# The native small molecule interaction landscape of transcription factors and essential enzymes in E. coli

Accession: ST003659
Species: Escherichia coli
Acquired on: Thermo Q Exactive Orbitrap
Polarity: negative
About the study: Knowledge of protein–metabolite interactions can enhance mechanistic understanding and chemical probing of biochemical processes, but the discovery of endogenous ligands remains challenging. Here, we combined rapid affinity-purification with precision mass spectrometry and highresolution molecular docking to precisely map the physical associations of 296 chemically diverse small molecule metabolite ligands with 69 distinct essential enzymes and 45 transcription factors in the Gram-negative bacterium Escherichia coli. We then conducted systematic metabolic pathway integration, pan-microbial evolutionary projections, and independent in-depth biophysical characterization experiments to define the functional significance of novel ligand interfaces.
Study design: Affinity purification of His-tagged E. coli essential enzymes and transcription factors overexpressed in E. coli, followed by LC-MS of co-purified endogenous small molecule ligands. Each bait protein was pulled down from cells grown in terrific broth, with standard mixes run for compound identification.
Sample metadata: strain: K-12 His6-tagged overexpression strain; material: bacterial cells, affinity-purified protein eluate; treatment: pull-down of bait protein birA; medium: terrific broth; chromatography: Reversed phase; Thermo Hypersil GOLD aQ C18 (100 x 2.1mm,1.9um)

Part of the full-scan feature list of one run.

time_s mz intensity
204 174.949 1.8e4
204 239.201 1.2e4
206 215.128 4.4e4
206 468.855 1.1e4
206 251.128 1.1e4
207 222.040 1.7e4
207 297.959 1.2e4
208 278.132 3.8e4
208 188.092 3.3e4
208 225.185 1.7e4
211 125.899 5.2e4
211 1381.968 1.5e4
211 216.095 1.2e4
211 221.117 1.2e4
212 196.061 1.8e4
212 247.118 1.3e4
213 149.951 2.7e4
213 226.108 1.5e4
213 207.102 1.5e4
213 300.018 1.5e4
215 118.903 3.8e4
215 116.906 3.6e4
215 256.082 3.5e4
215 319.139 2.2e4
215 226.071 1.9e4
215 197.902 1.8e4
215 303.108 1.7e4
215 118.941 1.6e4
215 176.894 1.6e4
215 152.985 1.5e4
215 116.959 1.2e4
216 305.124 2.1e4
216 263.113 1.4e4
217 141.029 1.4e4
217 160.896 1.2e4
218 291.145 5.6e4
218 182.045 3.6e4
220 231.123 1.4e4
221 201.149 1.4e4
221 186.084 1.2e4
221 356.000 1.2e4
222 328.049 1.9e4
222 277.165 1.5e4
223 293.124 3.1e4
223 132.899 1.7e4
223 167.107 1.7e4
223 293.175 1.4e4
223 187.115 1.3e4
225 303.144 2.4e4
225 158.992 1.8e4
225 162.981 1.6e4
225 149.079 1.4e4
226 167.034 6.0e4
226 239.067 3.2e4
226 307.139 2.6e4
226 196.024 1.5e4
226 245.066 1.5e4
226 285.098 1.5e4
226 261.098 1.4e4
226 350.839 1.3e4
226 194.081 1.3e4
227 226.994 3.4e4
227 150.956 1.8e4
227 363.166 1.7e4
227 259.082 1.7e4
227 174.961 1.5e4
227 230.946 1.4e4
229 125.899 8.1e4
229 347.171 4.3e4
229 317.124 2.2e4
229 269.078 2.2e4
229 215.009 2.0e4
229 195.029 1.9e4
229 210.040 1.8e4
229 304.900 1.5e4
229 201.039 1.4e4
230 171.011 2.3e4
230 242.103 1.9e4
231 334.150 4.1e4
231 169.069 1.5e4
232 275.150 2.0e4
234 125.899 6.5e4
234 165.003 1.6e4
235 151.042 2.2e4
235 226.108 1.5e4
236 149.079 1.4e4
236 231.123 1.2e4
238 250.144 1.3e4
239 351.166 3.6e4
239 141.110 1.6e4
239 350.839 1.3e4
240 325.165 3.6e4
240 270.215 1.4e4
241 202.108 3.3e4
241 255.160 1.4e4
243 165.091 1.7e4
243 137.096 1.4e4
243 285.271 1.3e4
244 166.123 3.3e4
244 132.065 1.4e4
244 285.098 1.3e4
245 210.113 3.1e4
245 349.186 2.5e4
245 212.092 1.5e4
245 157.013 1.4e4
245 365.181 1.3e4
247 253.082 8.7e4
247 214.144 2.6e4
247 211.170 1.5e4
247 269.176 1.5e4
247 251.128 1.2e4
247 170.031 1.1e4
248 309.170 5.1e4
248 247.170 1.4e4
248 1381.969 1.3e4
248 311.150 1.2e4
249 133.065 1.5e4
249 281.139 1.5e4
249 117.045 1.5e4
249 209.154 1.3e4
249 214.942 1.3e4
250 125.899 9.1e4
250 405.212 2.9e4
250 216.830 2.1e4
250 171.847 1.8e4
250 193.050 1.7e4
250 188.100 1.7e4
252 341.288 1.8e4
253 307.139 1.4e4
254 311.186 4.9e4
254 118.941 1.6e4
254 149.079 1.4e4
254 356.000 1.2e4
255 180.102 1.3e4
257 393.213 6.1e4
257 267.123 4.3e4
257 212.834 4.2e4
257 266.067 2.4e4
257 286.002 2.1e4
257 170.035 1.9e4
257 299.113 1.9e4
257 141.029 1.3e4
258 194.045 9.7e4
258 456.803 1.6e4
258 162.981 1.5e4
259 226.006 2.4e4
259 150.063 1.7e4
259 204.087 1.6e4
259 116.961 1.4e4
261 409.208 2.3e4
261 116.938 2.1e4
261 227.004 1.7e4
261 197.902 1.4e4
261 157.013 1.3e4
262 187.133 3.1e4
262 174.949 1.7e4
263 194.988 2.0e4
263 285.098 1.8e4
263 193.050 1.7e4
264 121.031 3.7e4
264 407.228 1.9e4
266 281.160 1.7e4
266 233.191 1.5e4
266 271.155 1.4e4
267 215.164 1.6e4
268 198.113 1.1e5
268 182.008 2.8e4
268 154.123 2.0e4
268 132.899 1.7e4
268 230.945 1.7e4
268 201.039 1.6e4
268 227.986 1.3e4
268 290.893 1.2e4
271 235.072 4.5e4
271 233.924 2.5e4
272 210.983 2.3e4
272 109.028 1.7e4
272 169.069 1.5e4
273 317.160 8.6e4
273 146.986 6.3e4
273 187.115 1.7e4
273 350.838 1.5e4
273 210.040 1.5e4
275 174.961 1.6e4
277 125.899 9.2e4
277 279.087 3.5e4
277 139.050 1.8e4
277 130.991 1.6e4
277 154.964 1.4e4
278 226.071 6.3e4
278 214.832 4.4e4
278 451.254 3.0e4
278 315.181 2.8e4
278 287.150 1.8e4
278 271.155 1.6e4
278 215.009 1.6e4
278 116.042 1.5e4
278 186.084 1.5e4
280 207.138 7.4e4
280 226.108 1.8e4
